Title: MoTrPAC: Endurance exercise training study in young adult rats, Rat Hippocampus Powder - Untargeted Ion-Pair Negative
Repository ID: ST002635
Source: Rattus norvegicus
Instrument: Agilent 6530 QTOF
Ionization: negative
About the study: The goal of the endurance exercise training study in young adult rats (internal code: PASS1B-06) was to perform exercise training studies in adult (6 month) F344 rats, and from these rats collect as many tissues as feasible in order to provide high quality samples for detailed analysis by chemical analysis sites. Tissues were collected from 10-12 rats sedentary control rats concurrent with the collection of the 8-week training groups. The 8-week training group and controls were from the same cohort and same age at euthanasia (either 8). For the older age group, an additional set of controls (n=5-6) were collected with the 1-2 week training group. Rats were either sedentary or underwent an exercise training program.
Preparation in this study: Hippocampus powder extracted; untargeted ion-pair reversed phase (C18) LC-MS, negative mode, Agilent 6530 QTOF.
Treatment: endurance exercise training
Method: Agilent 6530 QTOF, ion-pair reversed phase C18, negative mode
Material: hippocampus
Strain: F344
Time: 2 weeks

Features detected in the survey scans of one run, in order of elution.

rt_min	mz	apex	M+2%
2.55	574.943	1.3e3	-
2.55	374.991	1.0e3	-
2.55	516.992	9.7e2	-
2.57	556.971	2.6e3	-
2.57	143.992	1.0e3	-
2.57	592.938	9.3e2	-
2.58	299.006	1.2e3	-
2.60	545.015	1.2e3	-
2.60	738.947	1.2e3	-
2.60	714.960	9.4e2	-
2.62	1079.942	1.4e3	-
2.62	722.974	9.4e2	-
2.63	463.011	2.1e3	-
2.63	732.931	1.1e3	-
2.65	562.987	1.1e3	-
2.67	720.971	1.3e3	-
2.67	680.958	1.1e3	-
2.68	516.955	1.1e3	-
2.68	498.984	1.1e3	-
2.72	216.854	2.1e3	-
2.72	217.004	1.8e3	-
2.72	703.003	9.5e2	-
2.77	578.939	1.1e3	-
2.82	474.969	1.0e3	-
2.92	982.009	1.0e3	-
3.00	1037.931	3.9e3	-
3.12	117.929	1.1e3	-
3.23	556.971	1.7e3	-
3.23	516.953	1.1e3	-
3.35	480.985	1.0e3	-
3.48	158.939	3.3e3	-
3.61	678.064	1.2e3	-
3.61	243.977	1.1e3	-
3.63	227.961	3.6e3	-
3.63	346.009	1.2e3	-
3.63	415.130	9.3e2	-
3.66	247.973	1.6e3	-
3.68	98.025	1.0e3	-
3.70	202.983	1.1e3	-
3.71	414.126	4.0e3	-
3.73	128.036	4.4e3	-
3.73	349.019	1.6e3	-
3.75	181.977	1.8e3	-
3.75	185.971	1.4e3	-
3.75	117.928	1.1e3	-
3.76	315.081	1.2e3	-
3.76	293.099	1.0e3	-
3.78	267.073	1.4e3	-
3.80	100.934	2.8e3	-
3.81	436.108	1.1e3	-
3.83	165.960	1.4e3	-
3.83	228.960	9.8e2	-
3.90	353.028	1.3e3	-
3.91	337.063	1.0e3	-
3.93	700.045	1.2e3	-
3.95	515.047	1.1e3	-
4.00	246.976	1.2e3	-
4.00	709.069	1.1e3	-
4.01	429.138	1.3e3	-
4.03	907.033	1.3e3	-
4.03	718.019	1.3e3	-
4.03	706.062	9.7e2	-
4.05	906.026	9.6e2	-
4.10	1079.943	1.0e3	-
4.13	1037.930	2.3e3	-
4.13	199.851	1.0e3	-
4.15	158.940	3.3e3	-
4.20	1038.933	9.8e2	-
4.21	415.122	1.7e3	-
4.21	698.212	1.3e3	-
4.26	144.976	1.4e3	-
4.26	88.041	1.1e3	-
4.28	100.934	4.1e3	-
4.28	436.052	2.8e3	-
4.28	133.923	2.4e3	-
4.28	169.955	1.6e3	-
4.28	320.987	1.3e3	-
4.30	132.031	3.8e3	-
4.30	622.002	1.5e3	-
4.30	113.926	9.8e2	-
4.30	101.933	9.7e2	-
4.33	125.965	3.3e3	-
4.33	442.069	1.1e3	-
4.43	498.173	1.9e3	-
4.46	365.136	1.5e3	-
4.60	194.906	1.2e3	-
4.63	216.854	1.5e3	-
4.66	141.018	1.2e3	-
4.70	199.851	1.7e3	-
4.78	102.976	2.0e3	-
4.79	1079.940	1.3e3	-
4.83	603.040	1.4e3	-
4.84	428.026	3.5e3	-
4.84	606.039	1.7e3	-
4.86	569.103	3.2e3	-
4.86	975.207	2.4e3	-
4.86	620.136	9.3e2	-
4.88	997.190	1.5e3	-
4.88	660.054	1.4e3	-
4.88	652.180	1.4e3	-
